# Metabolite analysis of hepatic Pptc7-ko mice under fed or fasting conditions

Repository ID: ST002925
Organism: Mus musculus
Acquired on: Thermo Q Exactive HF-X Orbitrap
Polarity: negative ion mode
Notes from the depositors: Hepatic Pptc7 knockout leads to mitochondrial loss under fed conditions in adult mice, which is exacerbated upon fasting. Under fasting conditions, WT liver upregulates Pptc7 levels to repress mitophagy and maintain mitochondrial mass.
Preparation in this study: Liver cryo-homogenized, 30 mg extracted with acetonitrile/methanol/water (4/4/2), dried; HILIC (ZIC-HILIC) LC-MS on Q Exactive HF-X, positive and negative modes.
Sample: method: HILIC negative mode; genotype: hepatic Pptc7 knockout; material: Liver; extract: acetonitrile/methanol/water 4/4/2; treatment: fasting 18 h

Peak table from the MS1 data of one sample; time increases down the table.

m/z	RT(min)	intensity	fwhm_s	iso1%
141.1233	17.70	8.7e5	9	-
233.1522	17.70	7.7e5	4	-
140.9852	17.72	1.3e6	3	-
76.9689	17.72	9.4e5	10	-
120.0373	17.76	9.7e5	6	-
140.9852	17.83	1.2e6	6	-
124.0063	17.84	1.3e6	28	-
88.9870	17.84	9.6e5	84	-
76.9688	17.84	9.2e5	5	-
74.0236	17.84	6.2e5	28	-
95.9791	17.85	1.3e6	9	-
136.9902	17.86	2.7e6	49	-
84.9501	17.86	1.4e6	16	-
370.9222	17.87	1.4e6	375	-
140.9852	17.88	1.3e6	5	-
103.0390	17.92	1.2e6	412	-
76.9689	17.94	1.0e6	23	-
120.0373	17.95	1.0e6	16	-
157.0050	17.98	2.4e6	518	-
140.9852	17.98	1.4e6	3	-
84.9501	17.98	1.4e6	7	-
84.9501	18.02	1.4e6	5	-
172.9173	18.02	6.2e5	6	-
173.0004	18.02	6.2e5	18	-
75.0077	18.07	7.5e5	255	-
159.1130	18.07	9.4e5	10	-
154.9672	18.07	7.6e5	3	-
276.9313	18.07	5.4e5	494	-
234.9754	18.08	2.0e6	497	-
140.9852	18.12	1.3e6	7	-
88.9869	18.13	1.1e6	15	-
136.9349	18.15	6.6e5	24	-
84.9501	18.18	1.4e6	16	-
120.0373	18.18	1.1e6	10	-
140.9853	18.23	1.3e6	7	-
124.0063	18.30	9.0e5	10	-
136.9349	18.30	5.5e5	33	-
140.9852	18.34	1.2e6	7	-
294.9419	18.35	1.5e6	480	-
155.1246	18.35	1.4e6	15	-
630.7439	18.35	1.2e6	19	-
173.1029	18.35	1.1e6	4	14
76.9689	18.35	1.0e6	5	-
172.9977	18.35	7.3e5	17	-
511.8089	18.35	7.1e5	42	-
115.0390	18.35	6.1e5	154	-
233.1523	18.35	6.0e5	4	-
450.8429	18.36	9.0e5	182	-
234.9827	18.36	6.4e5	408	-
84.9501	18.37	1.3e6	10	-
155.0353	18.37	8.4e5	20	-
76.9689	18.47	9.9e5	32	-
140.9852	18.50	1.4e6	9	-
91.0290	18.51	9.1e5	3	-
84.9501	18.55	1.3e6	17	-
91.0291	18.57	1.1e6	5	-
120.0373	18.57	1.0e6	20	-
155.0370	18.63	8.1e5	6	-
172.9998	18.63	6.1e5	6	-
95.9791	18.65	1.5e6	49	-
230.1507	18.66	6.8e5	10	-
304.1876	18.67	7.6e5	7	-
140.9852	18.70	1.2e6	6	-
120.0373	18.71	9.4e5	5	-
134.0462	18.72	1.4e6	50	-
74.0236	18.72	7.2e5	100	-
115.0390	18.74	5.7e5	37	-
155.1246	18.88	1.4e6	4	-
173.1030	18.88	1.0e6	4	12
155.0361	18.88	8.9e5	23	-
172.9985	18.88	6.8e5	10	-
233.1524	18.88	5.6e5	4	-
84.9501	18.91	1.3e6	8	-
120.0373	18.91	9.3e5	13	-
96.9765	18.91	8.3e5	374	-
82.9531	18.92	4.0e6	76	-
88.9869	18.92	1.2e6	55	-
136.9348	18.92	5.8e5	10	-
155.1280	18.95	5.9e5	4	-
84.9501	18.96	1.5e6	11	-
95.9791	19.02	1.3e6	17	-
120.0373	19.03	1.0e6	15	-
155.0376	19.03	7.6e5	13	-
76.9689	19.04	9.4e5	16	-
91.0291	19.06	1.0e6	16	-
140.9852	19.09	1.4e6	14	-
128.0343	19.09	8.3e5	58	-
172.9159	19.09	6.4e5	85	-
134.0462	19.12	1.2e6	18	-
154.8750	19.14	1.5e6	2	-
155.1246	19.14	1.5e6	2	-
173.1031	19.14	1.1e6	2	-
172.8088	19.14	1.1e6	2	-
141.1234	19.14	7.1e5	2	-
140.9068	19.14	7.0e5	2	-
233.1526	19.14	5.7e5	2	-
116.0244	19.15	1.1e6	98	-
154.9656	19.15	9.0e5	29	-
84.9501	19.18	1.4e6	16	-
173.0001	19.19	5.8e5	20	-
120.0373	19.21	1.0e6	4	-
136.9902	19.23	2.1e6	4	-
76.9688	19.25	8.7e5	3	-
154.9675	19.26	6.8e5	4	-
124.0063	19.31	1.3e6	14	-
76.9689	19.34	8.9e5	5	-
140.9853	19.36	1.3e6	19	-
155.0378	19.37	6.2e5	3	-
130.9563	19.42	9.3e5	499	-
155.1246	19.48	1.5e6	3	-
173.1031	19.48	1.1e6	4	-
76.9689	19.48	9.5e5	13	-
143.0201	19.48	8.4e5	446	-
141.1234	19.48	7.4e5	4	-
233.1527	19.48	6.1e5	5	-
120.0373	19.53	9.6e5	22	-
155.0346	19.54	7.2e5	3	-
88.9870	19.58	1.3e6	23	-
91.0291	19.59	1.1e6	83	-
154.8755	19.61	1.4e6	2	-
155.1245	19.61	1.4e6	2	-
173.1028	19.61	9.7e5	5	-
172.8094	19.61	9.4e5	2	-
141.1232	19.61	6.6e5	2	-
140.9073	19.61	6.6e5	2	-
136.9902	19.64	2.3e6	6	-
120.0373	19.65	9.8e5	4	-
154.9657	19.68	8.1e5	18	-
172.9159	19.68	6.1e5	18	-
140.9853	19.69	1.3e6	9	-
88.9870	19.69	1.2e6	15	-
155.0378	19.70	6.2e5	5	-
136.9902	19.73	2.1e6	4	-
95.9791	19.73	1.5e6	70	-
172.8096	19.73	5.9e5	3	-
134.0462	19.78	1.6e6	11	-
76.9689	19.78	9.4e5	14	-
82.9531	19.79	3.5e6	41	-
201.0248	19.79	2.2e6	307	-
136.9902	19.79	2.1e6	15	-
155.0355	19.80	8.0e5	15	-
155.1247	19.81	9.4e5	2	-
154.8753	19.81	7.2e5	8	-
120.0373	19.83	1.1e6	8	-
155.0375	19.83	6.9e5	5	-
155.1247	19.94	7.0e5	6	-
140.9853	19.95	1.1e6	6	-
172.9164	19.95	5.5e5	8	-
154.8756	19.98	1.2e6	2	-
76.9689	19.98	9.2e5	17	-
172.8091	19.98	8.1e5	4	-
140.9073	19.98	6.3e5	2	-
156.9900	20.01	3.6e6	416	-
124.0063	20.01	1.1e6	7	-
74.0237	20.01	7.4e5	27	-
154.8757	20.03	1.8e6	2	-
172.8097	20.03	1.2e6	2	-
155.1283	20.03	6.9e5	4	-
154.9641	20.03	6.6e5	5	-
232.6940	20.03	6.2e5	3	-
134.0462	20.07	3.0e6	14	-
172.9979	20.10	6.0e5	11	-
140.9852	20.14	1.2e6	3	-
120.0373	20.15	9.9e5	20	-
172.9147	20.15	5.5e5	15	-
154.8757	20.18	1.5e6	3	-
172.8097	20.18	1.1e6	3	-
140.9075	20.18	8.4e5	4	-
155.1242	20.18	7.0e5	3	-
232.6941	20.18	5.7e5	4	-
155.0374	20.23	7.2e5	6	-
120.0373	20.24	9.0e5	3	-
136.9902	20.27	2.2e6	34	-
154.8760	20.27	1.4e6	2	-
84.9501	20.27	1.3e6	50	-
172.8099	20.27	9.9e5	2	-
120.0372	20.28	8.3e5	3	-
76.9689	20.30	9.5e5	12	-
154.9664	20.30	7.7e5	9	-
95.9791	20.32	1.3e6	7	-
88.9870	20.34	1.3e6	28	-
120.0372	20.34	9.0e5	2	-
140.9853	20.37	1.3e6	8	-
154.9649	20.37	8.2e5	10	-
172.9152	20.37	5.9e5	34	-
155.1282	20.39	5.5e5	3	-
134.0462	20.41	2.0e6	5	6
155.1242	20.41	1.2e6	4	-
173.1026	20.41	8.3e5	5	-
141.1231	20.41	6.2e5	4	-
140.9853	20.43	1.3e6	4	-
154.9661	20.44	7.5e5	5	-
95.9791	20.45	1.3e6	34	-
120.0373	20.45	1.1e6	8	-
82.9531	20.48	3.3e6	5	-
154.8759	20.48	2.2e6	4	-
172.8098	20.48	1.6e6	4	-
140.9075	20.48	1.2e6	4	-
155.1239	20.48	1.2e6	4	-
173.1023	20.48	8.5e5	5	-
232.6942	20.48	8.3e5	5	-
141.1229	20.48	6.0e5	4	-
88.9870	20.49	1.3e6	7	-
155.0354	20.50	8.3e5	14	-
172.9996	20.50	5.5e5	11	-
120.0373	20.52	9.7e5	5	-
76.9689	20.54	8.8e5	10	-
140.9853	20.55	1.3e6	18	-
119.9459	20.59	5.5e5	133	-
136.9902	20.61	2.1e6	19	-
88.9870	20.61	1.2e6	4	-
155.1277	20.63	6.9e5	7	-
173.1068	20.63	5.9e5	17	-
120.0373	20.65	9.9e5	9	-
91.0291	20.67	8.4e5	4	-
120.0373	20.75	9.0e5	4	-
140.9852	20.78	1.3e6	3	-
112.9845	20.81	1.3e6	27	-
124.0063	20.81	1.0e6	24	-
112.0505	20.82	2.3e6	5	-
74.0236	20.82	8.9e5	41	-
166.0170	20.83	1.1e6	4	-
88.0393	20.83	1.1e6	21	-
155.0362	20.83	8.1e5	14	-
116.0706	20.83	5.5e5	22	-
87.0077	20.85	6.3e5	227	-
101.0234	20.87	9.0e5	415	-
155.0363	20.90	7.5e5	10	-
155.1279	20.90	6.1e5	2	-
154.9639	20.92	6.6e5	3	-
120.0373	20.92	9.4e5	7	-
143.0203	20.99	7.9e5	67	-
76.9689	21.00	8.9e5	30	-
120.0373	21.01	9.5e5	6	-
154.9666	21.01	7.8e5	19	-
155.0371	21.03	7.4e5	13	-
115.0390	21.05	6.2e5	131	-
116.0244	21.07	1.3e6	33	-
114.9352	21.07	6.2e5	9	-
154.8758	21.09	2.0e6	20	-
172.8097	21.09	1.3e6	18	-
155.1282	21.09	7.7e5	17	-
232.6940	21.09	6.9e5	18	-
120.0373	21.10	1.0e6	7	-
76.9689	21.19	8.7e5	19	-
84.9501	21.20	1.4e6	17	-
173.1025	21.20	7.1e5	16	-
140.9853	21.21	1.2e6	7	-
114.9352	21.21	8.8e5	9	-
116.0243	21.25	1.3e6	2	-
95.9792	21.25	1.0e6	23	-
84.9501	21.26	1.4e6	13	-
120.0373	21.28	8.3e5	4	-
155.1242	21.29	1.1e6	17	-
154.9650	21.29	6.0e5	5	-
141.1231	21.30	7.6e5	13	-
140.9074	21.31	1.3e6	20	-
146.8495	21.31	5.8e5	17	-
114.9353	21.32	9.7e5	9	-
124.0006	21.32	8.3e5	27	-
123.9011	21.32	7.3e5	51	-
140.9854	21.39	9.3e5	4	-
120.0373	21.41	8.7e5	2	-
120.0374	21.44	8.3e5	6	-
116.0245	21.47	1.3e6	17	-
76.9690	21.48	5.9e5	13	-
124.0007	21.49	1.0e6	9	-
134.0463	21.51	1.7e6	31	-
84.9502	21.51	1.4e6	4	-
73.0284	21.53	1.2e6	43	-
136.9904	21.54	1.5e6	37	-
128.0344	21.54	1.3e6	12	-
114.9354	21.54	1.1e6	11	-
120.0374	21.54	7.4e5	2	-
154.8759	21.56	1.1e6	9	-
140.9856	21.56	8.6e5	11	-
140.9076	21.56	8.1e5	9	-
146.8497	21.56	5.4e5	11	-
155.1245	21.57	7.1e5	11	-
120.0375	21.58	7.0e5	5	-
116.9335	21.66	5.7e5	35	-
120.0375	21.68	6.5e5	24	-
112.9847	21.70	1.1e6	21	-
114.9354	21.71	1.0e6	10	-
167.9310	21.72	1.5e6	75	-
112.0507	21.83	2.0e6	17	-
91.0291	21.83	1.2e6	69	8
96.0082	21.83	6.4e5	23	-
101.0599	21.85	6.8e5	29	-
140.9078	21.86	7.3e5	6	-
112.0507	21.88	2.0e6	3	-
91.0292	21.88	1.4e6	3	-
112.0508	21.92	2.0e6	9	-
197.9628	21.95	1.2e6	14	-
93.0085	21.95	8.2e5	4	-
96.0082	21.95	7.4e5	33	-
98.9481	21.97	1.4e6	25	-
116.0245	21.98	1.7e6	28	-
194.9882	21.98	6.5e5	15	-
91.0292	21.99	1.4e6	7	-
126.9043	21.99	8.3e5	69	-
160.9108	21.99	6.4e5	79	-
116.0245	22.04	1.6e6	6	-
73.0285	22.05	2.7e6	31	-
91.0292	22.05	1.5e6	4	-
119.9461	22.07	1.1e6	58	-
317.9024	22.07	8.0e5	5	-
134.0464	22.08	1.8e6	87	-
450.8349	22.08	7.3e5	58	-
154.8761	22.09	1.5e6	3	-
233.1518	22.09	1.4e6	2	19
155.1243	22.09	8.2e5	5	-
146.8498	22.09	8.0e5	2	-
311.2525	22.09	7.3e5	3	-
172.8101	22.09	6.8e5	3	-
140.9076	22.09	6.3e5	9	-
232.6945	22.10	2.9e6	3	-
292.5676	22.10	1.3e6	3	-
233.1589	22.10	1.1e6	17	-
232.9921	22.10	8.4e5	4	-
155.1283	22.10	6.5e5	23	-
311.2634	22.10	6.3e5	17	-
210.9314	22.11	1.9e6	16	-
286.9123	22.11	1.5e6	13	-
91.0292	22.11	1.1e6	13	-
142.0502	22.11	9.6e5	89	-
374.8625	22.11	7.3e5	10	-
335.9025	22.11	6.7e5	21	-
310.8055	22.11	6.1e5	10	-
136.9349	22.11	6.0e5	5	-
76.9690	22.12	1.2e6	5	-
258.9211	22.12	5.5e5	9	-
196.9019	22.13	1.8e6	23	-
174.9611	22.13	8.9e5	19	-
174.9541	22.14	4.6e6	36	-
137.9857	22.14	1.6e6	45	-
275.8797	22.14	1.2e6	19	-
452.8724	22.14	1.0e6	41	40
278.9306	22.14	9.8e5	21	-
492.8000	22.14	6.8e5	14	-
650.7834	22.14	5.7e5	6	-
412.8250	22.15	4.9e6	15	28
508.8133	22.15	4.4e6	11	40
448.8465	22.15	2.9e6	11	40
332.8842	22.15	2.4e6	57	23
434.8070	22.15	2.2e6	26	41
214.9139	22.15	2.0e6	22	-
130.9565	22.15	1.4e6	19	-
632.7734	22.15	1.3e6	11	49
236.9182	22.15	1.3e6	19	-
296.8848	22.15	1.2e6	17	-
374.8402	22.15	1.2e6	57	26
276.9306	22.15	1.0e6	22	-
87.0078	22.15	9.8e5	50	-
136.9353	22.15	8.4e5	23	-
590.7611	22.15	8.0e5	17	48
486.8025	22.15	7.6e5	8	-
156.9435	22.15	7.4e5	33	-
277.9276	22.15	6.4e5	21	-
530.7947	22.15	6.4e5	16	-
710.7508	22.15	5.8e5	9	-
392.8512	22.16	4.6e6	27	24
470.8284	22.16	4.6e6	18	33
313.8979	22.16	3.9e6	22	11
295.8876	22.16	3.5e6	19	12
392.9056	22.16	2.7e6	58	-
336.8987	22.16	2.5e6	17	24
550.7699	22.16	1.8e6	11	47
512.7844	22.16	1.6e6	16	37
155.9462	22.16	1.2e6	32	-
288.9091	22.16	7.9e5	13	-
650.7292	22.16	6.2e5	16	55
129.0913	22.16	6.1e5	51	-
257.2394	22.16	5.8e5	37	-
452.8179	22.17	4.2e6	26	34
574.8039	22.17	1.9e6	18	26
166.0173	22.17	1.1e6	55	-
628.7472	22.17	8.2e5	16	-
132.9535	22.17	6.3e5	16	-
573.8058	22.17	2.3e6	17	-
490.8027	22.17	2.1e6	16	39
314.8950	22.17	1.6e6	20	-
414.8218	22.17	1.2e6	12	-
485.2831	22.17	1.2e6	36	-
256.8692	22.17	5.8e5	21	-
436.8041	22.17	5.6e5	19	-
84.9502	22.18	3.3e6	8	-
128.0345	22.18	1.9e6	46	-
112.0508	22.18	1.8e6	27	-
354.8547	22.18	1.3e6	18	-
276.8767	22.18	8.5e5	19	-
311.9562	22.18	7.6e5	11	-
155.0376	22.19	5.9e5	8	-
135.9702	22.21	2.5e6	27	-
88.0395	22.22	7.9e5	94	-
75.0078	22.22	7.5e5	45	-
171.1020	22.24	7.9e5	67	-
136.9904	22.26	2.3e6	56	-
235.9282	22.26	9.0e5	19	-
199.1700	22.26	2.0e6	52	17
